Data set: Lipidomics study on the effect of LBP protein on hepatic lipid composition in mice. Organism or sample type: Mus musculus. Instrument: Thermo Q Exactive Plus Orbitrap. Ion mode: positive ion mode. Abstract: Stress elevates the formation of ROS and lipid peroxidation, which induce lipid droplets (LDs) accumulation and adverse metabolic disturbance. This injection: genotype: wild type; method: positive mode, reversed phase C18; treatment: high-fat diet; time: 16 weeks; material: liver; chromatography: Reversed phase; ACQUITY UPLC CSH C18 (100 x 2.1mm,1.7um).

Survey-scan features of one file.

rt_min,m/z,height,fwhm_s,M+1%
15.61,226.9524,3.9e5,15,-
15.61,895.6828,1.9e5,9,-
15.61,873.7364,1.2e5,15,64
15.61,819.6514,1.1e5,24,-
15.63,913.6719,3.0e5,18,-
15.63,795.6510,2.4e5,14,52
15.63,1520.0566,1.3e5,15,-
15.63,963.6871,1.2e5,17,-
15.65,871.7360,1.9e5,8,-
15.65,216.9236,1.3e5,11,-
15.65,277.9112,1.0e5,15,-
15.68,845.6660,3.9e5,11,65
15.68,822.6702,1.7e5,8,-
15.70,968.7739,2.3e6,8,70
15.70,973.7296,1.5e6,5,64
15.70,896.7426,5.0e5,10,-
15.70,989.7038,4.4e5,7,-
15.70,932.8124,1.8e5,10,39
15.70,991.7073,1.7e5,5,-
15.70,623.5062,1.4e5,5,-
15.72,914.6748,1.8e5,17,-
15.72,854.7276,1.8e5,10,-
15.72,931.8108,1.7e5,7,-
15.75,1443.0111,1.8e6,7,80
15.75,866.7268,1.3e6,12,-
15.75,890.7835,1.2e6,7,59
15.75,897.6978,1.1e6,19,75
15.75,918.8118,6.1e5,5,54
15.75,1447.9644,5.3e5,8,90
15.75,997.8082,5.0e5,8,-
15.75,1425.9840,4.6e5,8,75
15.75,948.7188,4.2e5,21,-
15.75,573.4899,4.1e5,10,47
15.75,917.7989,4.1e5,10,-
15.75,575.5060,4.1e5,8,28
15.75,752.6794,3.9e5,7,65
15.75,960.8616,2.8e5,5,-
15.75,974.8764,2.1e5,5,-
15.75,1416.9932,1.8e5,8,77
15.75,882.7591,1.5e5,11,-
